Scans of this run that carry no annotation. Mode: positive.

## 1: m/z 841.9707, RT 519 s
[
184.074 ... 71
264.269 ... 7
265.273 ... 5
643.657 ... 9
660.659 ... 6
661.665 ... 37
679.680 ... 9
815.696 ... 4
816.698 ... 3
823.717 ... 100
837.683 ... 5
838.677 ... 8
]

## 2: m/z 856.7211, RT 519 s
[
184.074 ... 73
264.269 ... 11
646.649 ... 6
658.646 ... 32
660.660 ... 3
676.657 ... 36
684.598 ... 4
694.668 ... 4
715.650 ... 5
807.579 ... 3
808.589 ... 5
838.709 ... 100
844.675 ... 22
845.676 ... 41
846.682 ... 21
853.935 ... 4
]

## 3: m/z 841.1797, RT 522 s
[
184.074 ... 12
264.268 ... 16
292.300 ... 17
642.655 ... 13
643.659 ... 6
660.660 ... 48
661.668 ... 22
678.678 ... 5
815.696 ... 6
822.716 ... 100
823.720 ... 60
837.681 ... 11
841.175 ... 5
]

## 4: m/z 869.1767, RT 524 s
[
146.981 ... 5
184.073 ... 84
185.077 ... 6
504.343 ... 7
661.611 ... 3
662.619 ... 5
663.614 ... 5
683.587 ... 12
684.597 ... 12
685.601 ... 20
686.603 ... 5
709.612 ... 9
710.604 ... 8
807.583 ... 12
808.588 ... 15
809.595 ... 28
810.599 ... 14
833.607 ... 14
834.575 ... 3
834.608 ... 7
844.677 ... 82
845.678 ... 73
846.683 ... 9
866.661 ... 100
867.663 ... 93
869.175 ... 55
]

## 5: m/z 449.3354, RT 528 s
[
59.064 ... 72
308.158 ... 5
321.209 ... 7
322.220 ... 3
336.183 ... 9
393.292 ... 3
449.337 ... 100
]

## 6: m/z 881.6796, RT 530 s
[
146.984 ... 1
184.073 ... 4
676.627 ... 1
697.606 ... 1
698.612 ... 5
709.603 ... 2
739.674 ... 1
740.662 ... 16
822.603 ... 7
833.606 ... 3
844.676 ... 2
845.675 ... 1
866.668 ... 4
867.649 ... 1
870.696 ... 14
871.696 ... 2
881.681 ... 100
]

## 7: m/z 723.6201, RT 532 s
[
59.064 ... 14
409.325 ... 1
423.343 ... 1
424.348 ... 2
495.276 ... 1
551.323 ... 1
580.370 ... 1
603.539 ... 1
604.536 ... 3
608.552 ... 1
625.504 ... 1
625.525 ... 1
632.657 ... 1
663.455 ... 8
705.696 ... 2
706.468 ... 1
706.503 ... 6
723.625 ... 100
]

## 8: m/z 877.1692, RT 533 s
[
184.072 ... 6
502.320 ... 5
504.341 ... 6
547.460 ... 2
576.453 ... 2
577.515 ... 3
590.459 ... 4
591.453 ... 2
603.533 ... 3
605.489 ... 2
687.638 ... 3
688.622 ... 3
689.640 ... 11
690.654 ... 5
691.646 ... 18
692.652 ... 8
789.625 ... 2
817.630 ... 3
818.680 ... 9
819.672 ... 6
831.647 ... 5
841.721 ... 4
841.747 ... 2
859.716 ... 6
860.670 ... 7
871.696 ... 3
872.711 ... 4
877.160 ... 100
]

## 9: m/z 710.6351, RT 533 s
[
408.316 ... 3
409.330 ... 37
410.335 ... 98
411.337 ... 79
412.350 ... 18
413.354 ... 11
435.346 ... 10
436.348 ... 20
437.351 ... 18
438.365 ... 3
576.501 ... 17
577.510 ... 44
603.533 ... 5
604.535 ... 19
605.539 ... 100
693.593 ... 8
]

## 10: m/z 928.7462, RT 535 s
[
184.073 ... 9
825.564 ... 5
868.607 ... 25
870.692 ... 100
928.744 ... 23
]

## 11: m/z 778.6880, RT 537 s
[
88.113 ... 16
100.114 ... 3
184.070 ... 6
193.014 ... 5
221.048 ... 19
237.042 ... 5
387.288 ... 10
389.305 ... 5
461.296 ... 11
473.333 ... 33
523.468 ... 3
547.461 ... 4
549.478 ... 5
575.502 ... 40
577.522 ... 3
605.542 ... 19
637.548 ... 8
661.605 ... 4
663.594 ... 10
663.622 ... 43
725.612 ... 13
743.622 ... 100
760.627 ... 4
761.628 ... 16
]

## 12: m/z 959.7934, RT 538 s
[
184.073 ... 12
858.692 ... 64
859.692 ... 3
871.697 ... 5
872.706 ... 100
]

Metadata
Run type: pooled QC
Data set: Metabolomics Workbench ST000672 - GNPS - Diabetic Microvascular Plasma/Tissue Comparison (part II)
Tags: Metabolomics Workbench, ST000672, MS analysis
